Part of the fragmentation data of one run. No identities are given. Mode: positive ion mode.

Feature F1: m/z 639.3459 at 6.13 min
Mass	Int. (%)
161.030	49
164.919	53
173.075	44
188.070	63
209.056	49
226.953	46
243.117	48
288.921	75
289.858	45
298.059	53
307.180	58
313.180	58
316.131	55
326.694	46
329.087	46
340.251	51
356.909	49
367.077	50
371.160	48
375.216	60
384.227	60
391.191	54
470.193	49
495.175	49
549.928	74
551.133	48
553.301	100
570.300	65

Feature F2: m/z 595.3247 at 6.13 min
Mass	Int. (%)
204.060	43
219.053	42
230.118	47
238.030	53
266.014	44
301.149	45
302.134	45
304.112	51
304.192	55
313.973	62
322.092	45
338.114	52
362.070	42
419.180	42
423.174	45
433.100	45
441.460	46
448.189	55
462.180	54
480.178	55
484.798	49
497.476	47
517.187	42
523.305	48
534.379	45
551.133	48
592.304	100
593.301	59

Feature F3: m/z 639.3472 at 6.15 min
Mass	Int. (%)
135.052	60
151.073	73
171.065	65
183.090	74
192.100	61
199.101	79
200.097	100
229.072	63
280.136	73
288.930	74
294.071	66
324.185	60
347.810	71
359.224	61
383.202	73
391.115	61
450.258	60
499.275	76
505.725	56
514.810	77
548.771	89
553.288	55
554.294	68
561.496	60
565.970	56
636.374	66
637.379	77
637.432	58

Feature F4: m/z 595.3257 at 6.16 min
Mass	Int. (%)
156.074	37
157.996	38
185.077	37
243.113	48
244.120	43
263.072	40
292.227	45
301.142	39
303.138	38
316.212	49
365.240	53
369.177	41
403.409	43
414.269	43
424.238	44
438.180	46
442.253	44
448.187	42
451.500	38
456.312	41
467.814	39
477.239	44
509.269	51
551.268	50
552.189	47
592.305	96
593.301	100
593.370	44

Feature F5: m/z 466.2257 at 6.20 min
Mass	Int. (%)
137.090	32
149.076	30
170.987	31
178.930	37
189.163	31
197.032	35
212.041	29
218.055	28
221.145	29
262.153	30
278.002	29
288.923	41
292.125	33
308.255	29
351.866	38
355.005	30
383.154	33
385.296	31
397.750	31
404.001	34
404.181	31
411.099	30
427.055	32
444.685	34
448.250	30
463.302	100
463.771	31
464.305	77

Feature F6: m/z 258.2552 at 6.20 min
Mass	Int. (%)
111.114	64
113.130	79
123.080	93
136.055	61
147.122	93
152.950	71
165.164	98
170.968	74
197.213	100
205.127	80
207.170	71
219.097	67
222.028	79
234.985	64
240.027	71
252.197	80
256.134	62
256.271	74
256.301	66

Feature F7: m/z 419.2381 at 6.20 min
Mass	Int. (%)
172.998	59
193.088	100
221.060	67
227.959	62
245.141	66
264.925	66
276.167	80
280.889	69
290.136	78
302.878	59
325.052	64
337.211	61
343.997	55
357.108	73
357.875	59
360.882	62
379.871	80

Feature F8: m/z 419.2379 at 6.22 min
Mass	Int. (%)
128.037	70
139.115	85
142.063	85
171.054	70
192.086	82
208.015	74
220.935	70
232.105	91
281.143	67
283.041	69
290.125	69
290.746	80
293.129	83
301.162	70
309.182	65
325.885	70
336.094	80
342.397	76
343.879	93
347.090	80
354.244	82
378.968	85
398.024	83
400.748	89
404.441	100
408.778	98
417.252	56

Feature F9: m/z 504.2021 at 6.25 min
Mass	Int. (%)
75.995	30
104.064	34
107.088	30
133.100	36
139.035	39
148.078	52
149.074	27
164.111	61
167.023	30
167.044	26
184.058	30
188.065	27
192.106	43
210.118	29
244.123	27
288.153	28
360.209	27
381.184	69
416.028	27
434.234	27
444.225	100
446.236	58
458.154	28
460.231	27
467.706	28
476.374	37
484.386	27
488.322	28

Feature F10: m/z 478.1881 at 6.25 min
Mass	Int. (%)
148.075	100
167.016	32
206.205	33
237.064	30
262.927	27
277.150	34
295.793	27
305.849	33
306.912	34
354.019	34
373.421	28
381.867	30
386.277	26
390.216	36
397.163	27
408.147	30
408.223	28
416.357	32
418.255	34
422.249	28
449.422	26
450.231	37
456.299	26
458.499	26
468.231	26
473.248	34
476.214	26
476.315	28

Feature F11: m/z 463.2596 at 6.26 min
Mass	Int. (%)
107.969	67
143.102	71
183.025	77
186.092	74
187.115	76
192.080	53
202.066	92
207.095	65
215.924	68
219.093	65
228.061	59
250.084	85
256.912	67
257.981	70
276.845	68
355.035	61
365.143	67
379.204	91
388.961	53
414.997	74
416.251	62
424.197	45
453.189	76
460.214	100
460.325	64
461.292	51

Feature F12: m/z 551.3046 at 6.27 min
Mass	Int. (%)
80.982	69
98.038	66
143.148	100
155.068	76
156.080	90
181.071	76
199.093	93
215.089	76
216.143	74
228.142	79
243.119	81
250.009	79
259.127	71
288.141	71
331.192	62
332.183	74
344.086	69
368.241	88
372.138	64
399.096	79
421.868	69
440.791	79
444.785	67
471.980	78
483.830	81
489.241	74
524.812	72
549.657	98

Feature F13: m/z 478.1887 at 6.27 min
Mass	Int. (%)
148.075	100
167.026	46
169.043	49
173.061	64
204.924	46
243.085	43
287.123	38
300.903	53
350.896	62
383.692	68
390.230	60
392.895	44
400.198	53
426.894	43
437.139	38
453.138	47
475.224	49
475.323	46
476.170	45
476.326	38

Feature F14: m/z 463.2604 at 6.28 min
Mass	Int. (%)
102.054	78
117.999	70
156.079	78
200.105	62
208.903	100
217.066	73
226.923	90
278.174	62
280.063	68
290.139	68
294.941	73
337.167	63
378.232	63
416.893	60
419.371	63
428.215	78
428.252	62
448.275	62
458.151	58
461.196	67
461.277	65

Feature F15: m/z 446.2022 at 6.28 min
Mass	Int. (%)
97.876	62
100.052	65
131.083	65
134.098	83
144.080	94
201.074	55
207.172	55
213.129	89
283.105	62
303.165	58
303.193	71
305.095	57
312.082	63
313.821	91
330.246	68
341.367	62
383.213	57
386.117	65
388.404	71
394.253	100
395.249	60
401.178	65
401.840	78
406.320	63
419.183	60
437.176	62
443.322	62
444.263	72

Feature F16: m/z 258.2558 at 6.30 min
Mass	Int. (%)
133.102	45
149.096	61
154.054	51
157.099	57
178.988	49
179.964	44
200.925	48
207.181	51
208.182	55
224.082	100
227.127	51
232.084	48
241.166	44
243.728	43
256.268	63
256.301	62

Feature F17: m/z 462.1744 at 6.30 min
Mass	Int. (%)
149.823	47
186.088	60
205.024	56
218.078	40
221.116	52
266.969	43
291.187	54
292.230	47
323.221	45
337.160	34
337.196	43
350.881	53
364.208	52
370.765	46
376.917	43
377.187	31
378.239	56
416.925	58
419.187	100
421.190	69
422.146	48
427.227	42
431.817	43
433.195	42
442.828	42
460.221	79

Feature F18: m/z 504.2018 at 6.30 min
Mass	Int. (%)
155.070	93
156.069	72
164.115	89
186.082	100
186.104	87
215.091	83
230.112	72
264.921	96
280.153	78
287.143	87
304.928	72
342.150	69
360.155	78
371.294	69
381.184	81
394.147	69
412.286	87
420.178	76
421.228	85
439.136	81
447.269	94
452.375	78
455.831	70
457.209	74
460.162	69
460.214	70
461.081	80
485.346	72

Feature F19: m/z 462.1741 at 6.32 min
Mass	Int. (%)
112.045	58
127.035	100
136.080	48
156.074	47
179.036	48
184.050	55
186.087	45
199.093	46
203.040	48
215.091	47
220.010	53
232.078	62
272.105	56
291.235	53
338.216	65
349.215	47
354.319	64
355.245	51
370.892	51
376.708	54
377.193	85
378.216	59
410.204	51
415.192	79
419.181	47
430.243	46
459.770	45
460.254	93

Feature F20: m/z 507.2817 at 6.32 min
Mass	Int. (%)
139.077	27
140.090	32
171.059	25
172.065	29
173.132	24
214.083	26
216.097	35
224.028	27
230.115	24
262.143	26
263.150	25
280.149	25
298.176	24
303.335	24
304.893	27
311.169	23
326.708	24
328.137	25
342.150	100
343.154	25
344.150	46
360.165	82
421.222	39
422.228	37
462.209	33
464.244	26
466.532	27
504.248	39

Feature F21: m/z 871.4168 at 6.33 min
Mass	Int. (%)
446.243	100
447.246	27
448.241	32
449.244	8

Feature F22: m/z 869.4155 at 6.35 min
Mass	Int. (%)
446.244	100
447.247	27
448.242	27
449.244	6

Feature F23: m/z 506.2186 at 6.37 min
Mass	Int. (%)
274.150	42
342.158	73
381.221	45
428.927	44
430.189	43
433.485	41
452.245	57
461.236	51
470.294	56
472.153	44
503.263	75
503.760	71
504.255	100

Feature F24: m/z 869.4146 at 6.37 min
Mass	Int. (%)
446.244	100
447.246	28
448.242	37
449.244	9

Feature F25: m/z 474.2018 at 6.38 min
Mass	Int. (%)
156.036	46
168.056	63
170.048	60
174.084	48
221.154	45
235.098	54
286.857	49
293.139	49
306.887	69
312.124	53
314.837	49
323.264	49
367.222	47
382.057	57
408.235	47
414.207	48
427.237	55
433.120	47
434.177	53
434.268	100
436.253	65
440.257	46
442.216	54
451.145	79
451.732	48
457.553	57
462.205	48
464.192	49

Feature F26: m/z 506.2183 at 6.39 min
Mass	Int. (%)
243.116	53
248.210	56
342.154	52
503.254	64
504.248	100

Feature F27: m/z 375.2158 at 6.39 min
Mass	Int. (%)
102.916	98
168.074	100
173.053	76
211.230	85
224.072	91
224.925	64
258.004	64
277.103	73
289.143	65
298.746	64
305.978	64
307.089	71
308.818	71
315.193	64
316.198	71
323.106	65
356.957	75

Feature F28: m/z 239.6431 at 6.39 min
Mass	Int. (%)
104.056	30
107.049	30
133.100	30
136.931	32
137.052	34
143.076	28
149.040	40
149.061	73
157.092	34
165.105	35
174.081	38
176.077	41
180.985	32
184.003	30
189.045	28
193.996	28
195.173	32
197.022	27
203.122	33
204.120	26
205.112	28
205.201	42
211.057	34
218.138	31
219.123	32
220.072	31
225.145	100
226.147	30

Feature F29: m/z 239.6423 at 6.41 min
Mass	Int. (%)
134.098	19
149.060	40
157.087	33
162.972	22
165.104	54
171.015	20
174.084	29
181.089	29
196.107	34
204.123	50
218.133	58
224.129	29
225.146	100
226.149	27
227.125	46
236.136	32

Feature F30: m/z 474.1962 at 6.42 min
Mass	Int. (%)
49.914	44
87.123	51
138.093	40
163.147	33
181.087	33
184.049	35
207.055	38
218.072	37
223.165	37
236.039	43
258.851	36
258.989	33
259.210	34
276.898	43
306.198	34
312.114	40
329.200	37
386.187	37
392.166	35
401.158	39
405.129	34
434.260	100
440.260	58
442.256	39
444.256	34
449.280	36
470.792	35
472.293	74

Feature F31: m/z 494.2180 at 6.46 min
Mass	Int. (%)
122.065	69
143.143	51
148.077	55
200.054	74
224.926	49
225.200	62
226.953	52
256.064	62
270.951	52
288.927	95
306.208	61
306.860	48
315.233	49
335.853	49
375.231	60
389.471	58
401.134	54
418.870	52
419.294	57
424.173	55
427.256	49
429.249	50
442.409	49
447.177	58
460.214	54
464.248	52
492.204	61
492.284	100

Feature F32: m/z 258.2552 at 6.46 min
Mass	Int. (%)
91.901	73
101.952	79
119.087	90
135.082	75
140.105	81
170.958	81
180.985	81
185.039	87
189.165	73
207.187	96
212.920	69
220.217	71
223.026	96
223.098	100
246.104	94
256.150	85
256.261	77

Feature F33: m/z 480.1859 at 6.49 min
Mass	Int. (%)
149.081	7
161.025	9
169.043	12
179.057	6
183.022	8
197.077	10
200.049	7
250.935	7
258.130	9
274.147	8
293.181	7
309.193	7
340.159	8
378.987	7
392.107	7
416.178	7
418.253	7
419.253	7
432.860	6
433.181	7
434.252	14
441.105	7
450.275	12
451.864	7
452.255	29
453.270	7
478.231	76
478.322	100

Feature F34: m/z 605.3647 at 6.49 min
Mass	Int. (%)
151.044	43
204.060	85
266.018	44
275.160	49
276.078	40
284.047	42
297.074	49
302.142	53
311.184	55
319.355	55
332.234	51
334.233	44
336.897	54
337.101	53
338.063	54
338.107	85
361.029	51
370.923	45
393.136	100
404.169	45
408.208	46
434.140	46
456.240	49
457.246	52
510.228	47
525.100	43
572.302	46
603.766	43

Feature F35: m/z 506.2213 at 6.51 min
Mass	Int. (%)
155.065	4
504.284	100

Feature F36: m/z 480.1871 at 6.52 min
Mass	Int. (%)
143.141	7
149.079	8
162.127	7
165.057	6
169.042	25
226.082	7
232.925	6
233.198	7
252.077	6
256.131	6
299.917	7
306.891	7
329.205	7
336.868	7
351.135	6
371.160	9
391.351	7
416.190	7
418.250	14
419.256	17
434.266	10
447.311	6
451.239	7
452.258	12
452.346	7
453.251	6
478.232	72
478.321	100

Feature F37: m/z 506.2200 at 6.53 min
Mass	Int. (%)
305.178	4
504.285	100

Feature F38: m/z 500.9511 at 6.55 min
Mass	Int. (%)
150.858	91
158.966	96
164.069	68
174.034	75
201.128	79
276.902	91
293.180	85
294.910	72
328.080	72
362.918	91
366.239	68
372.154	79
379.161	92
386.172	68
399.188	100
405.286	72
420.184	92
443.150	74
456.215	47
473.116	83
485.348	85

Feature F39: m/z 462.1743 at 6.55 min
Mass	Int. (%)
134.098	9
163.066	8
169.030	7
171.039	12
171.119	9
219.099	8
225.018	10
231.018	8
258.960	8
298.980	12
307.205	7
359.065	14
361.816	8
365.097	8
377.961	8
384.968	8
397.179	7
404.865	7
415.172	9
420.280	7
424.837	11
427.231	14
427.277	8
432.173	9
433.199	9
445.327	9
459.749	9
460.259	100

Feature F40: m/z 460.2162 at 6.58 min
Mass	Int. (%)
72.889	63
136.120	60
144.078	84
152.945	62
164.069	66
202.042	60
203.032	55
220.055	99
223.165	58
242.809	59
247.210	52
262.147	59
270.002	70
289.231	52
297.091	68
315.176	58
343.190	70
357.047	59
379.161	58
399.685	94
414.216	52
423.055	67
423.833	66
425.227	100
426.227	100
427.226	67
433.199	59
438.192	52

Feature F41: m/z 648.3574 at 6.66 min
Mass	Int. (%)
125.099	23
138.058	38
223.126	24
226.953	28
235.132	27
256.918	25
278.170	30
296.184	61
298.193	34
312.877	25
349.254	32
356.908	30
385.187	27
393.236	100
424.849	35
430.177	30
431.127	28
440.887	30
441.213	25
452.117	28
498.452	28
514.118	30
521.308	35
555.818	26
561.014	32
565.008	28
569.107	35
632.647	35

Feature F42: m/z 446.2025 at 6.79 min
Mass	Int. (%)
146.982	89
187.118	98
293.109	74
323.117	66
335.149	66
347.178	81
391.162	74
400.660	91
402.171	77
411.256	83
443.327	79
444.206	100

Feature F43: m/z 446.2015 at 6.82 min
Mass	Int. (%)
185.990	66
216.752	60
218.049	90
221.074	60
237.048	79
242.927	64
269.122	86
290.858	64
294.172	100
328.902	81
336.163	67
336.944	78
355.139	78
369.268	93
380.906	93
383.236	66
384.195	72
401.162	71
403.157	64
416.234	76
443.238	86
443.324	52

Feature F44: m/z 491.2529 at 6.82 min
Mass	Int. (%)
107.973	45
155.068	40
169.051	30
169.084	34
262.146	30
282.907	29
288.923	100
357.148	40
365.139	40
379.171	29
383.158	37
401.166	54
420.174	29
422.890	33
424.184	28
443.200	30
445.196	34
480.221	31
488.379	35
489.286	32

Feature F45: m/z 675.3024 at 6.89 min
Mass	Int. (%)
168.084	9
207.038	9
226.947	7
237.079	8
249.154	9
299.989	7
325.845	9
349.175	100
350.178	18
351.186	13
364.116	8
366.215	7
378.897	9
400.859	7
427.881	10
447.189	8
463.857	8
564.762	8
626.456	8
656.797	8
673.289	8

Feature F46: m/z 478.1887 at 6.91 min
Mass	Int. (%)
124.124	75
177.113	67
187.083	70
216.231	65
225.764	65
259.079	70
260.194	65
277.193	59
329.039	73
340.063	57
345.175	78
357.002	57
369.138	71
370.141	100
372.940	83
389.675	60
395.225	90
403.173	63
408.195	57
433.170	60
434.903	100
460.939	62
463.806	59
469.204	78
475.290	62
475.805	68
476.242	43
476.320	52

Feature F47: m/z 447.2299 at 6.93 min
Mass	Int. (%)
136.922	78
154.061	100
155.029	74
155.103	70
199.052	56
199.135	67
199.166	74
223.123	65
243.942	96
273.143	76
277.140	93
286.887	65
315.116	85
326.068	76
340.144	76
340.228	85
372.030	74
376.851	89
381.839	81
383.154	68
400.217	68
401.189	67
415.398	76
425.201	68
428.181	83
445.066	98

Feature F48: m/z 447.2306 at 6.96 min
Mass	Int. (%)
160.994	70
183.017	52
184.071	57
199.084	52
213.071	64
215.924	80
220.929	62
226.953	72
264.931	59
302.171	62
325.188	62
338.300	71
347.757	59
369.827	62
387.251	75
390.190	55
406.191	54
435.688	52
437.188	55
442.204	77
444.338	67
445.272	100

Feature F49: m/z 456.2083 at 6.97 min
Mass	Int. (%)
105.069	16
107.969	20
131.085	19
183.021	17
200.040	15
202.044	16
218.058	15
221.139	16
293.207	17
305.240	15
307.204	16
325.238	15
338.956	17
341.242	14
346.237	15
350.166	14
371.163	15
392.067	17
399.155	17
399.350	15
402.003	15
424.225	100
424.287	15
424.898	16
425.228	57
426.218	63
427.228	23
436.045	15

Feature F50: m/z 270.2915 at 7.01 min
Mass	Int. (%)
103.035	77
158.963	62
179.894	100
186.916	66
188.924	75
204.873	62
211.100	98
214.100	89
224.934	79

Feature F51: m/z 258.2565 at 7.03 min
Mass	Int. (%)
93.059	90
107.045	84
146.057	72
186.925	82
189.165	74
190.209	59
206.191	85
207.172	64
208.178	70
218.884	77
240.116	84
241.153	69
250.931	74
256.226	79
256.266	100

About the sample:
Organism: Cyanobacteria
Mass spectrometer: maXis
Preparation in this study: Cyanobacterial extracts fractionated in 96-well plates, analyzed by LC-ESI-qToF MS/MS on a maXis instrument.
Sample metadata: method: LC-ESI-qToF MS/MS, maXis
Study: Cyanobacteria
Repository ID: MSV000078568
